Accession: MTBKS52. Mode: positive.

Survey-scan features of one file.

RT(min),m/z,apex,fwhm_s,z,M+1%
16.58,182.195,3.8e1,7,-,-
16.58,575.524,3.4e1,3,-,-
16.58,103.960,2.5e1,6,-,-
16.58,654.590,1.6e1,4,-,-
16.58,484.504,1.1e1,5,-,-
16.58,710.686,1.0e1,4,-,-
16.59,550.529,3.9e1,4,-,-
16.59,605.579,3.0e1,2,-,-
16.59,628.580,2.7e1,8,-,-
16.59,399.318,2.3e1,4,-,-
16.59,521.495,1.6e1,5,-,-
16.59,149.938,1.5e1,4,-,-
16.60,141.962,2.2e1,8,-,-
16.60,704.702,2.0e1,8,-,-
16.60,625.656,1.5e1,6,-,-
16.60,459.336,1.4e1,5,-,-
16.60,673.631,1.4e1,6,-,-
16.60,479.331,1.0e1,5,-,-
16.61,540.553,3.5e1,19,-,-
16.61,445.321,3.5e1,5,-,-
16.61,630.589,3.3e1,4,-,-
16.61,670.634,2.5e1,3,-,-
16.61,661.648,1.9e1,10,-,-
16.61,589.553,1.9e1,5,-,-
16.61,533.486,1.8e1,5,-,-
16.61,694.740,1.4e1,8,-,-
16.61,715.202,1.2e1,5,-,-
16.62,636.652,4.2e1,9,-,-
16.62,650.655,3.5e1,8,-,-
16.62,662.666,2.7e1,5,-,-
16.62,586.536,2.6e1,6,-,-
16.62,485.377,2.6e1,8,-,-
16.62,690.697,2.3e1,5,-,-
16.62,600.541,2.1e1,4,-,-
16.62,525.512,2.0e1,3,-,-
16.62,440.379,1.6e1,4,-,-
16.62,380.340,1.6e1,5,-,-
16.62,407.340,1.5e1,4,-,-
16.62,538.532,4.4e1,15,1,46
16.62,658.623,2.8e1,4,-,-
16.62,595.599,2.6e1,4,-,-
16.62,686.670,2.0e1,3,-,-
16.62,508.490,1.9e1,3,-,-
16.62,532.482,1.8e1,7,-,-
16.62,250.179,1.6e1,5,-,-
16.62,453.793,1.3e1,4,-,-
16.62,438.389,1.2e1,9,-,-
16.62,379.315,1.0e1,6,-,-
16.63,313.240,2.9e1,9,-,-
16.63,553.562,2.8e1,4,-,-
16.63,644.628,2.5e1,3,-,-
16.63,385.296,2.4e1,7,-,-
16.63,561.522,2.2e1,6,-,-
16.63,494.469,1.8e1,6,-,-
16.63,542.430,1.4e1,4,-,-
16.64,529.424,3.0e1,5,-,-
16.64,534.504,2.9e1,4,-,-
16.64,526.432,1.2e1,7,-,-
16.64,691.694,1.1e1,3,-,-
16.65,588.556,4.1e1,22,-,-
16.65,146.986,3.9e1,12,-,-
16.65,609.628,2.5e1,7,-,-
16.65,672.653,1.9e1,4,-,-
16.65,570.592,1.8e1,5,-,-
16.65,719.543,1.6e1,4,-,-
16.65,679.704,1.6e1,2,-,-
16.66,620.616,4.8e1,5,-,-
16.66,436.349,4.3e1,5,-,-
16.66,636.641,3.7e1,5,-,-
16.66,430.258,2.2e1,4,-,-
16.66,477.400,1.1e1,4,-,-
16.67,805.573,3.9e1,4,-,-
16.67,535.500,2.3e1,10,-,-
16.67,487.395,1.8e1,6,-,-
16.67,506.477,1.8e1,5,-,-
16.68,564.550,4.4e1,7,-,-
16.68,182.197,3.4e1,11,-,-
16.68,784.602,2.4e1,6,-,-
16.68,537.518,2.4e1,5,-,-
16.68,577.555,2.3e1,10,-,-
16.68,496.472,1.9e1,5,-,-
16.68,521.480,1.8e1,11,-,-
16.68,677.687,1.6e1,8,-,-
16.68,555.577,1.4e1,3,-,-
16.68,492.454,1.3e1,4,-,-
16.68,550.541,4.6e1,13,-,-
16.68,630.597,2.9e1,4,-,-
16.68,565.561,2.8e1,11,-,-
16.68,551.532,2.6e1,3,-,-
16.68,443.337,2.4e1,7,-,-
16.68,525.533,2.0e1,3,-,-
16.68,143.964,1.6e1,3,-,-
16.68,149.933,1.4e1,6,-,-
16.69,538.541,3.1e1,4,-,-
16.69,702.695,2.4e1,3,-,-
16.69,341.270,1.6e1,4,-,-
16.70,576.547,3.9e1,10,-,-
16.70,666.681,3.5e1,6,-,-
16.70,385.304,3.3e1,9,-,-
16.70,688.668,2.6e1,8,-,-
16.70,575.538,2.5e1,5,-,-
16.70,587.535,1.8e1,3,-,-
16.70,619.442,1.8e1,3,-,-
16.70,570.478,1.8e1,6,-,-
16.70,136.025,1.7e1,5,-,-
16.71,634.631,4.9e1,5,-,-
16.71,522.507,3.1e1,12,-,-
16.71,638.664,2.8e1,3,-,-
16.71,217.106,2.1e1,5,-,-
16.71,751.537,1.5e1,9,-,-
16.71,409.287,1.4e1,5,-,-
16.71,700.567,9.4e0,4,-,-
16.72,604.592,4.5e1,7,1,47
16.72,576.556,3.7e1,7,-,-
16.72,595.604,3.3e1,15,-,-
16.72,672.637,3.1e1,6,-,-
16.72,628.591,2.3e1,4,-,-
16.72,603.570,2.1e1,3,-,-
16.72,513.530,1.1e1,8,-,-
16.73,663.483,3.3e1,15,-,-
16.73,526.547,2.5e1,5,-,-
16.73,327.252,2.1e1,6,-,-
16.73,129.992,1.7e1,14,-,-
16.73,675.672,1.5e1,3,-,-
16.73,748.601,1.0e1,4,-,-
16.73,662.655,4.1e1,12,-,-
16.73,678.691,2.5e1,7,-,-
16.73,112.091,2.3e1,7,-,-
16.73,102.089,1.8e1,7,-,-
16.73,335.294,1.1e1,4,-,-
16.74,674.656,3.6e1,8,-,-
16.74,602.567,3.6e1,8,-,-
16.74,621.612,2.3e1,4,-,-
16.74,623.642,2.1e1,8,-,-
16.74,532.492,2.1e1,6,-,-
16.74,599.522,1.7e1,3,-,-
16.74,659.628,1.6e1,9,-,-
16.74,410.353,1.1e1,7,-,-
16.75,357.269,4.2e1,13,-,-
16.75,575.417,2.3e1,6,-,-
16.75,597.628,2.1e1,3,-,-
16.75,523.494,2.0e1,7,-,-
16.75,422.326,1.2e1,3,-,-
16.75,691.688,1.0e1,4,-,-
16.76,579.563,2.6e1,4,-,-
16.76,698.656,2.1e1,5,-,-
16.76,136.021,1.4e1,4,-,-
16.76,728.607,1.2e1,4,-,-
16.77,406.331,3.3e1,7,-,-
16.77,102.128,2.4e1,5,-,-
16.77,583.599,2.0e1,6,-,-
16.77,489.344,1.9e1,9,-,-
16.77,480.452,1.5e1,9,-,-
16.77,484.499,1.1e1,4,-,-
16.77,679.700,1.1e1,4,-,-
16.78,548.516,3.3e1,7,-,-
16.78,635.639,3.3e1,3,-,-
16.78,520.493,2.6e1,9,-,-
16.78,103.959,2.2e1,14,-,-
16.78,573.524,2.2e1,8,-,-
16.78,719.521,1.6e1,3,-,-
16.78,555.564,1.4e1,4,-,-
16.78,139.994,1.1e1,5,-,-
16.79,552.555,4.6e1,10,-,-
16.79,624.641,3.5e1,5,-,-
16.79,217.112,2.6e1,13,-,-
16.79,686.648,2.5e1,5,-,-
16.79,551.537,2.4e1,5,-,-
16.79,713.679,1.5e1,4,-,-
16.79,636.648,4.3e1,7,-,-
16.79,581.590,3.1e1,17,-,-
16.79,510.513,3.0e1,12,-,-
16.79,560.527,2.5e1,5,-,-
16.79,765.547,2.0e1,4,-,-
16.79,102.091,1.9e1,8,-,-
16.79,279.169,1.8e1,5,-,-
16.79,689.536,1.8e1,5,-,-
16.79,684.646,1.8e1,5,-,-
16.79,261.138,1.7e1,6,-,-
16.79,514.528,1.7e1,4,-,-
16.79,764.549,1.6e1,6,-,-
16.79,570.608,1.5e1,5,-,-
16.79,407.327,1.2e1,4,-,-
16.80,603.554,3.5e1,4,-,-
16.80,628.580,2.2e1,3,-,-
16.80,438.383,1.5e1,3,-,-
16.80,124.089,1.5e1,7,-,-
16.80,551.414,1.3e1,5,-,-
16.80,751.521,1.3e1,5,-,-
16.81,524.517,3.3e1,16,-,-
16.81,549.518,2.6e1,9,-,-
16.81,547.497,2.5e1,9,-,-
16.81,685.442,1.6e1,7,-,-
16.81,643.608,1.4e1,4,-,-
16.81,492.453,1.3e1,4,-,-
16.81,693.706,1.1e1,5,-,-
16.82,604.580,4.9e1,3,-,-
16.82,182.193,4.4e1,7,-,-
16.82,385.300,2.9e1,5,-,-
16.82,623.618,2.7e1,3,-,-
16.82,591.565,2.5e1,5,-,-
16.82,631.613,1.9e1,4,-,-
16.82,250.182,1.6e1,6,-,-
16.82,512.419,1.6e1,6,-,-
16.82,425.240,1.0e1,4,-,-
16.83,540.543,3.6e1,9,-,-
16.83,526.531,3.4e1,9,-,-
16.83,593.581,3.0e1,7,-,-
16.83,561.510,2.9e1,6,-,-
16.83,642.595,2.7e1,6,-,-
16.83,635.624,2.7e1,3,-,-
16.83,629.577,2.6e1,4,-,-
16.83,553.178,2.1e1,3,-,-
16.83,556.461,1.6e1,5,-,-
16.83,730.696,1.4e1,3,-,-
16.84,564.198,4.4e1,3,-,-
16.84,574.535,3.8e1,6,-,-
16.84,525.524,2.3e1,10,-,-
16.84,663.660,2.1e1,3,-,-
16.84,498.502,1.9e1,6,-,-
16.84,473.368,1.8e1,4,-,-
16.84,639.675,1.7e1,8,-,-
16.84,559.101,4.3e1,4,-,-
16.84,577.546,3.2e1,7,-,-
16.84,566.195,2.0e1,5,-,-
16.84,509.488,1.9e1,9,-,-
16.85,648.638,3.5e1,4,-,-
16.85,664.686,3.0e1,6,-,-
16.85,708.516,1.9e1,8,-,-
16.85,436.364,1.5e1,3,-,-
16.86,550.530,4.3e1,12,-,-
16.86,558.102,3.9e1,6,-,-
16.86,536.526,3.5e1,4,-,-
16.86,651.662,2.7e1,13,-,-
16.86,591.575,2.7e1,7,-,-
16.86,572.515,2.6e1,4,-,-
16.86,613.529,1.9e1,4,-,-
16.86,703.547,1.8e1,3,-,-
16.86,507.456,1.6e1,9,-,-
16.86,716.716,1.4e1,6,-,-
16.87,582.592,4.1e1,3,-,-
16.87,609.612,3.5e1,14,-,-
16.87,635.638,2.8e1,5,-,-
16.87,575.527,2.4e1,7,-,-
16.87,654.601,1.8e1,4,-,-
16.87,129.994,1.8e1,4,-,-
16.87,709.516,1.6e1,4,-,-
16.88,622.634,4.6e1,7,-,-
16.88,538.543,4.5e1,4,-,-
16.88,648.652,4.2e1,6,-,-
16.88,644.608,3.1e1,3,-,-
16.88,652.677,3.0e1,11,-,-
16.88,429.251,1.4e1,3,-,-
16.88,184.992,1.2e1,5,-,-
16.88,815.552,1.1e1,7,-,-
16.89,618.606,5.0e1,11,-,-
16.89,539.536,2.8e1,18,-,-
16.89,556.582,2.7e1,11,-,-
16.89,505.443,1.8e1,3,-,-
16.89,710.645,1.3e1,3,-,-
16.90,588.556,3.2e1,7,-,-
16.90,595.598,3.1e1,4,-,-
16.90,565.542,2.9e1,3,-,-
16.90,522.500,2.8e1,5,-,-
16.90,663.665,2.7e1,5,-,-
16.90,498.499,2.0e1,2,-,-
16.90,542.563,1.9e1,7,-,-
16.90,527.540,1.5e1,3,-,-
16.90,338.352,4.4e1,4,-,-
16.90,385.294,2.9e1,5,-,-
16.90,666.661,2.9e1,4,-,-
16.90,573.511,2.6e1,3,-,-
16.90,663.478,2.1e1,3,-,-
16.90,528.425,1.7e1,12,-,-
16.90,586.532,1.7e1,6,-,-
16.91,604.587,4.9e1,7,-,-
16.91,650.659,4.6e1,5,-,-
16.91,574.529,3.5e1,2,-,-
16.91,534.496,2.5e1,7,-,-
16.91,661.654,2.4e1,4,-,-
16.91,593.444,2.3e1,9,-,-
16.91,129.990,1.5e1,4,-,-
16.91,717.709,1.0e1,7,-,-
16.92,578.571,4.8e1,7,-,-
16.92,576.547,3.9e1,9,-,-
16.92,540.554,3.6e1,6,-,-
16.92,605.577,3.3e1,3,-,-
16.92,644.619,3.1e1,4,-,-
16.92,623.648,2.6e1,7,-,-
16.92,635.627,2.6e1,7,-,-
16.92,700.668,2.4e1,4,-,-
16.92,429.330,2.3e1,5,-,-
16.93,610.624,4.5e1,8,-,-
16.93,568.587,4.2e1,17,-,-
16.93,595.610,2.5e1,6,-,-
16.93,553.560,2.5e1,11,-,-
16.93,642.611,2.3e1,4,-,-
16.93,496.484,2.1e1,8,-,-
16.93,763.520,2.1e1,3,-,-
16.93,521.481,2.0e1,9,-,-
16.93,543.448,1.8e1,6,-,-
16.93,327.255,1.6e1,5,-,-
16.93,555.455,1.3e1,3,-,-
16.94,570.593,2.9e1,5,-,-
16.94,443.332,2.7e1,4,-,-
16.94,533.488,1.6e1,8,-,-
16.94,514.547,1.6e1,6,-,-
16.94,541.447,1.2e1,4,-,-
16.95,648.635,4.7e1,4,-,-
16.95,619.598,2.9e1,4,-,-
16.95,111.021,1.6e1,21,-,-
16.95,593.586,4.2e1,4,-,-
16.95,579.562,3.9e1,6,-,-
16.95,554.566,3.5e1,5,-,-
16.95,551.531,2.8e1,5,-,-
16.95,677.539,2.0e1,4,-,-
16.95,687.665,1.4e1,4,-,-
16.96,443.347,2.2e1,3,-,-
16.96,597.618,1.8e1,4,-,-
16.96,525.511,1.7e1,4,-,-
16.97,182.196,4.4e1,11,-,-
16.97,672.645,2.3e1,5,-,-
16.97,570.481,2.3e1,3,-,-
16.97,507.464,1.9e1,4,-,-
16.97,706.703,1.8e1,4,-,-
16.97,567.574,1.8e1,4,-,-
16.98,552.547,4.6e1,13,-,-
16.98,662.664,3.8e1,6,-,-
16.98,619.462,2.4e1,7,-,-
16.98,399.314,2.4e1,10,-,-
16.98,503.433,1.9e1,4,-,-
16.98,952.611,1.7e1,4,-,-
16.99,663.476,2.4e1,4,-,-
16.99,572.517,2.0e1,5,-,-
16.99,710.652,1.3e1,3,-,-
17.00,303.313,3.1e1,4,-,-
17.00,401.300,2.8e1,5,1,36
17.00,962.590,1.8e1,3,-,-
17.01,360.333,5.0e1,4,-,-
17.01,620.615,4.5e1,6,-,-
17.01,685.448,3.7e1,5,-,-
17.01,605.578,3.1e1,3,-,-
17.01,613.512,3.0e1,5,-,-
17.01,934.519,2.0e1,3,-,-
17.01,609.478,2.0e1,4,-,-
17.01,519.466,1.6e1,7,-,-
17.01,595.599,3.0e1,3,-,-
17.01,211.174,2.8e1,3,-,-
17.01,561.515,2.5e1,5,-,-
17.01,698.677,2.5e1,5,-,-
17.01,374.306,2.0e1,4,-,-
17.02,445.325,2.6e1,6,-,-
17.02,631.593,2.6e1,5,-,-
17.02,975.563,2.5e1,4,-,-
17.02,102.092,2.1e1,8,-,-
17.02,532.392,1.2e1,5,-,-
17.03,563.539,2.6e1,9,-,-
17.03,527.436,2.0e1,5,-,-
17.03,533.478,1.8e1,4,-,-
17.03,691.529,1.8e1,3,-,-
17.04,621.633,3.5e1,4,-,-
17.04,656.631,2.2e1,4,-,-
17.04,505.448,1.8e1,4,-,-
17.04,515.417,1.5e1,4,-,-
17.04,641.570,1.3e1,5,-,-
17.05,672.630,4.1e1,3,-,-
17.05,526.534,3.6e1,8,-,-
17.05,893.492,2.8e1,3,-,-
17.05,103.960,2.3e1,15,-,-
17.06,574.534,3.7e1,7,-,-
17.06,581.582,3.5e1,3,-,-
17.06,525.520,2.8e1,6,-,-
17.06,506.471,2.3e1,3,-,-
17.06,543.458,2.1e1,6,-,-
17.06,261.140,1.7e1,4,-,-
17.06,929.561,1.1e1,5,-,-
17.06,582.600,5.0e1,11,-,-
17.06,357.264,4.6e1,17,-,-
17.06,579.570,4.2e1,22,-,-
17.06,642.595,3.0e1,8,-,-
17.06,571.485,2.7e1,14,-,-
17.06,535.506,2.5e1,5,-,-
17.06,559.506,2.5e1,3,-,-
17.06,494.474,2.4e1,4,-,-
17.06,645.621,2.3e1,4,-,-
17.06,792.592,2.2e1,7,-,-
17.06,625.658,1.8e1,9,-,-
17.06,693.706,1.6e1,4,-,-
17.06,466.429,1.6e1,4,-,-
17.06,459.357,1.5e1,6,-,-
17.06,533.380,1.3e1,4,-,-
17.07,522.509,3.9e1,5,-,-
17.07,539.534,3.1e1,9,-,-
17.07,556.578,2.6e1,2,-,-
17.07,586.543,2.4e1,6,-,-
17.07,583.490,2.0e1,11,-,-
17.07,528.551,1.9e1,4,-,-
17.07,478.425,1.7e1,3,-,-
17.08,674.657,4.4e1,12,-,-
17.08,560.521,3.1e1,13,-,-
